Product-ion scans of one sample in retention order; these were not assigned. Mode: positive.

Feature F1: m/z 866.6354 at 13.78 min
808.5836: 13
651.5302: 4
184.0731: 100
124.9998: 9
86.0969: 19

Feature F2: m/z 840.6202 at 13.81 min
782.5685: 14
184.0731: 100
124.9998: 8
86.0969: 16

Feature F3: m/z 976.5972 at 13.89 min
783.5717: 5
782.5683: 27
184.0731: 100
124.9998: 9
86.0969: 16

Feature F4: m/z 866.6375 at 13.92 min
808.5842: 17
651.5331: 5
605.5408: 7
604.5377: 3
184.0731: 100
124.9998: 8
95.0859: 4
86.0969: 15
81.0704: 4
67.0549: 3

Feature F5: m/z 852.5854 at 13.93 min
852.5856: 12
184.0732: 100
124.9999: 11
86.0969: 18
60.0816: 4

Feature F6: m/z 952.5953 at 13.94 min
759.5699: 6
758.5680: 25
184.0731: 100
124.9998: 9
86.0969: 15

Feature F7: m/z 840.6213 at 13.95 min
782.5687: 14
185.0769: 3
184.0732: 100
124.9998: 8
86.0970: 19
60.0815: 3

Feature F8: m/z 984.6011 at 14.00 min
791.5695: 6
790.5737: 26
184.0732: 100
124.9999: 9
92.0197: 4
86.0969: 18

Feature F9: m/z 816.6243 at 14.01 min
758.5688: 13
184.0732: 100
124.9999: 8
86.0970: 16
60.0816: 3

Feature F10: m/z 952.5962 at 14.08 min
759.5718: 5
758.5684: 26
184.0731: 100
124.9998: 10
86.0969: 16

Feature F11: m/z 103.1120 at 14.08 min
84.0814: 5
74.0971: 4
67.9900: 5
61.0292: 100
60.0532: 7
60.0452: 13
59.0499: 6
58.0658: 6
53.0030: 35

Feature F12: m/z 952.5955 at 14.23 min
759.5714: 5
758.5681: 25
184.0730: 100
124.9998: 10
86.0969: 16

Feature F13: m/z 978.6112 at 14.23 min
785.5861: 6
784.5836: 27
184.0730: 100
124.9998: 9
86.0969: 16

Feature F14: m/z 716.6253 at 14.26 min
481.5533: 14
480.5499: 100
237.0827: 13
195.0359: 11
184.0731: 29
116.9681: 12
86.0969: 5

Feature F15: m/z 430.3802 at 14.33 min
430.3800: 81
205.1222: 10
166.0946: 4
165.0908: 100
164.0830: 40
137.0960: 3
136.0882: 6

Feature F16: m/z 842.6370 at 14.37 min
784.5839: 13
184.0731: 100
124.9998: 8
86.0969: 16
60.0815: 3

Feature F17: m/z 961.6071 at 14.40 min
767.5766: 13
766.5732: 17
185.0766: 6
184.0731: 100
124.9998: 10
86.0969: 16

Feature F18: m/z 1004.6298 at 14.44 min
811.6021: 6
810.5994: 30
184.0731: 100
124.9998: 10
86.0969: 15

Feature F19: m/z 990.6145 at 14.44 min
797.5874: 6
796.5839: 30
184.0731: 100
124.9998: 10
86.0969: 15

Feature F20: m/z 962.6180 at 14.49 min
769.5922: 5
768.5887: 25
184.0730: 100
124.9998: 9
86.0969: 16

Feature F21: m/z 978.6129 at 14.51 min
785.5847: 4
784.5839: 27
184.0731: 100
124.9997: 9
86.0969: 17

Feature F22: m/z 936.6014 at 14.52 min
743.5753: 4
742.5733: 24
184.0731: 100
124.9998: 9
86.0969: 16

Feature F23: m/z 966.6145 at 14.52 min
773.5891: 4
772.5839: 26
184.0731: 100
124.9998: 8
86.0969: 15

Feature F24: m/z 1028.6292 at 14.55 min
835.6025: 5
834.5992: 30
184.0730: 100
124.9998: 12
86.0969: 18

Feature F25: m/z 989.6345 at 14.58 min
795.6083: 16
794.6046: 17
185.0767: 6
184.0731: 100
124.9999: 10
86.0969: 16

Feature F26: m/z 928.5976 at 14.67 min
735.5710: 4
734.5684: 23
184.0731: 100
124.9998: 8
86.0969: 14

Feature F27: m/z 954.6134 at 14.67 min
761.5876: 5
760.5836: 26
184.0730: 100
124.9998: 9
86.0969: 15

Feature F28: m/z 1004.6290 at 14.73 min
811.6025: 7
810.5993: 29
184.0731: 100
124.9998: 11
86.0969: 18

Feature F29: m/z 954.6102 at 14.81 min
761.5861: 4
760.5832: 26
185.0767: 3
184.0731: 100
124.9998: 8
92.0215: 4
86.0969: 16

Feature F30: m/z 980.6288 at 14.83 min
787.6019: 5
786.5992: 29
184.0730: 100
124.9998: 10
86.0969: 17

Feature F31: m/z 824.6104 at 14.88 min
824.6178: 9
185.0768: 4
184.0731: 100
124.9998: 12
86.0969: 19
60.0816: 4

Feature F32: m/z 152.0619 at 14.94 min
152.0619: 100
116.9683: 3
111.0922: 14
92.0213: 3
70.0658: 1

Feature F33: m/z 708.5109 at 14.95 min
708.5107: 18
664.4551: 16
663.4529: 82
607.3906: 29
551.3286: 47
496.2692: 14
495.2654: 100
439.2028: 58
383.1401: 51
327.0775: 31

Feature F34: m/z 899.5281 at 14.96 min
237.0827: 87
195.0360: 100
184.0731: 4
152.9891: 4
134.9784: 8
116.9682: 96

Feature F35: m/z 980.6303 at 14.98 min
787.6021: 5
786.5994: 28
184.0731: 100
124.9999: 10
86.0969: 16

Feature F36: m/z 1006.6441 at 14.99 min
813.6180: 5
812.6151: 27
184.0731: 100
124.9998: 10
86.0969: 17

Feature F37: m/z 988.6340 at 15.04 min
795.6059: 5
794.6049: 26
184.0731: 100
124.9998: 10
86.0969: 16

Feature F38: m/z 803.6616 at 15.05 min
803.6583: 3
385.2740: 3
185.0768: 5
184.0731: 100
124.9998: 10
86.0969: 16
60.0816: 3

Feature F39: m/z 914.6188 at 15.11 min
721.5911: 4
720.5889: 24
184.0732: 100
124.9999: 8
86.0969: 14

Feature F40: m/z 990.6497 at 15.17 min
797.6241: 5
796.6205: 27
184.0731: 100
124.9998: 9
86.0969: 16

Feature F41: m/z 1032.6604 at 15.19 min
839.6342: 6
838.6306: 30
184.0731: 100
124.9998: 11
86.0969: 17

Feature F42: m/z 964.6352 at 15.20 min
771.6084: 5
770.6046: 27
184.0732: 100
124.9999: 8
86.0969: 15

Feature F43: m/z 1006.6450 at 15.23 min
813.6186: 5
812.6149: 27
184.0731: 100
124.9998: 10
86.0969: 17

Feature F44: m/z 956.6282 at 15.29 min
763.6036: 5
762.5996: 25
184.0732: 100
124.9999: 9
86.0969: 15

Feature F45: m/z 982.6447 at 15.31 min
789.6179: 5
788.6154: 26
184.0731: 100
124.9998: 9
86.0969: 16

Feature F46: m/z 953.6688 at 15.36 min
759.6373: 15
184.0732: 100
124.9998: 8
86.0970: 14

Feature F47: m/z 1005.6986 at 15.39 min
812.6729: 3
811.6680: 18
184.0731: 100
124.9998: 9
86.0969: 15

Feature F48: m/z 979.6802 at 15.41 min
785.6522: 16
184.0731: 100
124.9998: 9
86.0969: 14

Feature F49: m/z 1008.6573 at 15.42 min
815.6355: 5
814.6306: 21
813.6711: 4
185.0768: 6
184.0732: 100
124.9999: 10
86.0969: 17

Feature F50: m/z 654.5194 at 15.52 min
654.5189: 100
619.5453: 10
618.5421: 55
596.5618: 3
356.2319: 2
320.2554: 12
316.2842: 2
298.2741: 7
280.2628: 7
242.2472: 3

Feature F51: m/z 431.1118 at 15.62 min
237.0827: 73
195.0360: 97
152.9888: 4
134.9788: 8
116.9681: 100

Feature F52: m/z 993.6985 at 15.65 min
799.6672: 17
184.0731: 100
124.9998: 9
86.0969: 15

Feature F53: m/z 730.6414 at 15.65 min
537.6158: 17
536.6124: 100
284.3317: 4
184.0732: 15

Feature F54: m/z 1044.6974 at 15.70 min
851.6702: 7
850.6667: 32
184.0731: 100
124.9998: 10
86.0969: 17

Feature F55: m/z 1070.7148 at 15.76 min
877.6829: 7
876.6819: 34
184.0731: 100
124.9998: 12
86.0969: 17

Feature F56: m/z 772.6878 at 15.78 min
537.6151: 15
536.6119: 100
284.3310: 5
237.0824: 11
195.0359: 14
184.0729: 50
124.9998: 5
116.9680: 14
86.0969: 8

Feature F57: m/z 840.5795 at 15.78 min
195.0359: 100
184.0731: 15
134.9786: 3
116.9681: 73

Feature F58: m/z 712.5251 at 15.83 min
712.5242: 100
677.5502: 6
676.5471: 34
658.5394: 3
450.3192: 2
420.3090: 2
378.2611: 6
360.2523: 2
152.0313: 2
95.0860: 2

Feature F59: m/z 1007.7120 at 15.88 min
814.6868: 3
813.6830: 17
184.0731: 100
124.9998: 9
86.0969: 15

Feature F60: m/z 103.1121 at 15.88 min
74.0971: 20
67.9900: 6
61.0292: 100
60.0532: 12
60.0452: 21
59.0499: 11
58.0659: 10
55.0186: 6
54.0108: 5
53.0030: 37

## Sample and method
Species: Homo sapiens
Instrument: Q-Exactive MS
Study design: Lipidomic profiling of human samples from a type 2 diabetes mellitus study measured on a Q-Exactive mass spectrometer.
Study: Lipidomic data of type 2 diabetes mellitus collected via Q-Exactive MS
